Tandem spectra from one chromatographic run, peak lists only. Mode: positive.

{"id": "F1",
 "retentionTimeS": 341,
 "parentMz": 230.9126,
 "peak_list": [[70.008, 36], [118.894, 49], [125.009, 24], [142.937, 48], [158.914, 32], [164.991, 25], [170.917, 79], [172.878, 100], [188.996, 51], [195.998, 59], [198.822, 42], [203.050, 24], [213.074, 48], [216.966, 63]]}

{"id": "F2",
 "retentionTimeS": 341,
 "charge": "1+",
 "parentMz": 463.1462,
 "peak_list": [[72.972, 8], [90.886, 13], [148.975, 17], [149.965, 8], [166.933, 12], [225.165, 7], [288.785, 12], [325.995, 9], [340.973, 13], [341.958, 41], [343.963, 5], [358.807, 33], [359.898, 100], [364.889, 5]]}

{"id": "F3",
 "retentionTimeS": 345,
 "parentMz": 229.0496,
 "peak_list": [[66.953, 33], [69.032, 97], [70.046, 66], [81.078, 30], [95.018, 71], [98.956, 100], [126.142, 37], [142.099, 67], [145.055, 50], [147.089, 56], [152.001, 36], [183.212, 45], [186.126, 37], [211.080, 42]]}

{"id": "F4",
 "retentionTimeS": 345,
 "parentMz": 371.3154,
 "peak_list": [[56.967, 13], [70.995, 15], [72.896, 21], [83.034, 11], [90.932, 40], [101.062, 38], [110.882, 91], [128.951, 77], [146.934, 35], [244.953, 10], [267.068, 11], [280.867, 16], [285.014, 100], [298.916, 9]]}

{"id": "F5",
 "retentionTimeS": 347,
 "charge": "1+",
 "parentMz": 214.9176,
 "peak_list": [[69.932, 100], [73.998, 36], [83.022, 14], [84.922, 42], [102.883, 32], [112.033, 11], [123.017, 11], [136.898, 16], [150.988, 13], [168.899, 22], [176.871, 46], [184.150, 15], [198.017, 25], [200.984, 13]]}

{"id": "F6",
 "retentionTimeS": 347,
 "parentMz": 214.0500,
 "peak_list": [[56.955, 84], [82.901, 39], [110.993, 100], [123.054, 28], [135.044, 23], [141.948, 27], [142.982, 47], [150.976, 21], [152.139, 53], [161.052, 36], [171.031, 24], [179.052, 22], [188.789, 74], [197.160, 84]]}

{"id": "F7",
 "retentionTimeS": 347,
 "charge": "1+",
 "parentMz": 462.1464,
 "peak_list": [[73.047, 8], [90.911, 11], [149.025, 17], [166.214, 3], [166.959, 8], [223.053, 4], [224.975, 8], [324.963, 10], [340.961, 49], [342.854, 5], [358.942, 100], [360.158, 2], [360.911, 2], [429.078, 4]]}

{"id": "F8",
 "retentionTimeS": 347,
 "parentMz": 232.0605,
 "peak_list": [[143.090, 25], [145.031, 13], [168.974, 6], [170.933, 77], [171.961, 7], [185.950, 5], [187.079, 5], [189.009, 100], [189.988, 8], [197.090, 8], [206.951, 20], [213.982, 10], [215.048, 32], [232.063, 13]]}

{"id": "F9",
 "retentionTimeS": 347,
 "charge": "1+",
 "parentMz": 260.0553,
 "peak_list": [[142.994, 11], [145.024, 13], [170.116, 9], [171.009, 65], [188.035, 35], [188.977, 100], [189.871, 10], [196.998, 6], [206.081, 4], [207.019, 24], [214.041, 21], [214.965, 50], [231.918, 41], [232.941, 14]]}

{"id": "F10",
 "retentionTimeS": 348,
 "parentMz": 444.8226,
 "peak_list": [[56.892, 20], [72.989, 39], [111.023, 29], [148.895, 32], [225.056, 27], [232.880, 26], [272.994, 23], [288.856, 100], [325.181, 29], [334.835, 24], [337.149, 21], [340.977, 35], [346.942, 41], [358.930, 58]]}

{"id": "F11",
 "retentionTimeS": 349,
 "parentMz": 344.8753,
 "peak_list": [[204.929, 24], [214.900, 47], [232.011, 46], [232.898, 100], [255.999, 17], [272.976, 15], [273.904, 26], [283.957, 26], [291.319, 23], [299.036, 37], [300.882, 18], [302.039, 19], [312.933, 16], [316.993, 46]]}

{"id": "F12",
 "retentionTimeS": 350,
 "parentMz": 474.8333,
 "peak_list": [[214.896, 48], [232.239, 20], [232.938, 100], [288.921, 9], [289.844, 13], [316.006, 15], [317.022, 26], [327.749, 15], [334.893, 10], [364.298, 11], [385.012, 13], [401.978, 12], [403.897, 14], [429.904, 11]]}

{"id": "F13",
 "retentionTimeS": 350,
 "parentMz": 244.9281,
 "peak_list": [[155.969, 47], [158.918, 47], [161.002, 25], [165.006, 42], [170.952, 100], [173.039, 83], [173.996, 61], [184.841, 44], [189.046, 31], [190.221, 56], [191.168, 77], [202.976, 27], [217.060, 73], [227.284, 24]]}

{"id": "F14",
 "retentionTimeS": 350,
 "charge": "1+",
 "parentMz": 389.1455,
 "peak_list": [[170.926, 6], [188.023, 4], [188.951, 13], [206.983, 6], [214.003, 40], [214.993, 16], [231.880, 100], [232.959, 6], [285.120, 28], [286.030, 10], [311.079, 7], [328.087, 8], [329.003, 9], [346.087, 4]]}

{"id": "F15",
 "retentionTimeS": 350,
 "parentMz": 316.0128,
 "peak_list": [[201.957, 28], [224.117, 27], [226.018, 29], [231.967, 36], [233.093, 34], [236.946, 54], [250.879, 26], [252.924, 37], [254.970, 72], [255.935, 46], [272.954, 100], [281.024, 49], [297.874, 83], [298.877, 91]]}

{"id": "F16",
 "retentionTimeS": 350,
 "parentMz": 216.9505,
 "peak_list": [[84.867, 47], [99.029, 19], [100.935, 33], [110.998, 40], [118.994, 22], [120.922, 28], [126.975, 30], [154.976, 100], [161.029, 20], [173.013, 54], [173.967, 29], [175.075, 21], [180.855, 27], [189.074, 28]]}

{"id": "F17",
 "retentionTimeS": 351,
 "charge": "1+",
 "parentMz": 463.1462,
 "peak_list": [[74.000, 5], [148.937, 26], [149.934, 7], [167.085, 14], [223.137, 6], [224.995, 15], [225.900, 11], [325.878, 15], [340.920, 24], [342.006, 55], [358.201, 7], [358.943, 51], [359.878, 100], [372.797, 6]]}

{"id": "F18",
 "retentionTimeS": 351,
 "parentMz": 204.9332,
 "peak_list": [[60.054, 27], [88.015, 64], [99.065, 31], [105.005, 34], [112.922, 27], [124.101, 57], [145.010, 56], [145.983, 29], [148.958, 34], [158.808, 100], [162.956, 30], [172.824, 94], [176.996, 84], [190.969, 49]]}

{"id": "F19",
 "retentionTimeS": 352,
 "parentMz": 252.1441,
 "peak_list": [[60.008, 2], [85.994, 3], [104.049, 100], [132.077, 21]]}

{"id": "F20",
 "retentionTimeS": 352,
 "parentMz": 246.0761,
 "peak_list": [[143.059, 21], [145.042, 9], [170.048, 10], [170.951, 82], [187.104, 7], [188.167, 33], [189.025, 100], [189.957, 11], [206.202, 8], [206.956, 19], [214.068, 13], [215.021, 27], [231.986, 14], [232.902, 8]]}

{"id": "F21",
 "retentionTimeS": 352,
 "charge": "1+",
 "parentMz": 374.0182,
 "peak_list": [[81.012, 31], [109.025, 100], [163.023, 24], [181.068, 19], [199.086, 16], [213.960, 16], [231.983, 34], [272.928, 32], [284.754, 25], [285.742, 18], [287.832, 32], [299.995, 18], [315.849, 41], [327.990, 18]]}

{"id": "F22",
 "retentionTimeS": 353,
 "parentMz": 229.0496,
 "peak_list": [[68.982, 45], [82.990, 41], [104.935, 54], [107.096, 31], [109.038, 42], [121.121, 37], [132.959, 34], [142.082, 75], [144.966, 46], [146.859, 53], [168.838, 82], [183.130, 71], [199.148, 43], [211.040, 100]]}

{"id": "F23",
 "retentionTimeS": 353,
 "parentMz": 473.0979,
 "peak_list": [[315.996, 10], [341.022, 9], [366.165, 9], [366.975, 8], [383.920, 36], [384.838, 27], [387.129, 20], [401.988, 100], [403.231, 5], [411.326, 6], [426.997, 25], [428.005, 19], [429.696, 6], [445.016, 24]]}

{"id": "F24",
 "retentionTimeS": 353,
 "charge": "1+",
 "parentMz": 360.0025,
 "peak_list": [[232.037, 24], [255.004, 26], [269.946, 19], [272.909, 36], [282.997, 19], [285.005, 16], [287.999, 18], [297.954, 30], [299.078, 24], [299.959, 54], [313.998, 37], [315.921, 100], [316.818, 26], [318.095, 41]]}

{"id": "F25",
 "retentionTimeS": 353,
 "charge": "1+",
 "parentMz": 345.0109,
 "peak_list": [[176.896, 29], [204.836, 36], [214.874, 67], [231.978, 86], [232.812, 100], [270.712, 44], [272.919, 51], [273.943, 85], [280.985, 24], [284.089, 32], [298.919, 51], [300.043, 32], [316.000, 35], [316.947, 81]]}

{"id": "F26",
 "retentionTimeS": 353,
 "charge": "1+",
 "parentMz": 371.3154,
 "peak_list": [[71.014, 26], [73.034, 23], [90.924, 30], [101.000, 69], [111.043, 55], [129.015, 66], [146.928, 48], [168.016, 6], [195.047, 7], [267.033, 11], [268.918, 13], [284.908, 100], [298.859, 13], [302.853, 6]]}

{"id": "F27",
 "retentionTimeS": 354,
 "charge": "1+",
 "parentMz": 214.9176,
 "peak_list": [[66.889, 19], [69.996, 100], [74.078, 17], [82.978, 20], [111.074, 15], [112.083, 17], [137.075, 28], [138.150, 42], [152.999, 15], [154.981, 16], [155.946, 22], [158.867, 57], [176.988, 49], [198.047, 15]]}

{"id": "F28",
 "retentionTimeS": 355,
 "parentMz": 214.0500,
 "peak_list": [[56.971, 17], [59.923, 25], [81.942, 20], [83.054, 50], [84.873, 14], [111.091, 100], [118.095, 37], [137.050, 60], [150.849, 12], [152.105, 58], [169.884, 38], [170.937, 19], [188.926, 47], [197.121, 26]]}

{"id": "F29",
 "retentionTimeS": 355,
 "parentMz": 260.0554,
 "peak_list": [[142.999, 13], [145.033, 9], [170.060, 10], [170.974, 68], [188.139, 42], [188.970, 100], [189.936, 8], [197.083, 8], [206.086, 5], [206.971, 26], [214.042, 26], [214.974, 61], [231.963, 45], [232.960, 14]]}

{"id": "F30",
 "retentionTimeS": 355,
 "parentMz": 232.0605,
 "peak_list": [[142.952, 29], [144.950, 13], [150.890, 4], [152.988, 5], [168.982, 7], [170.929, 62], [171.913, 4], [188.132, 27], [188.985, 100], [189.961, 11], [197.045, 6], [206.943, 14], [213.949, 8], [214.923, 24]]}

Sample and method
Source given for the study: grassland soil
Acquired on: Orbitrap Fusion
Preparation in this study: Soil extracted with water; analysed by LC-MS on an Orbitrap Fusion.
Study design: Water extract of grassland soil from a prairie biological station was analysed by LC-MS as a tutorial dataset.
Setting: prairie grassland
Method: Orbitrap Fusion
Material: soil
Extract: water
Dataset: Konza Prairie soil LCMS analysis
Accession: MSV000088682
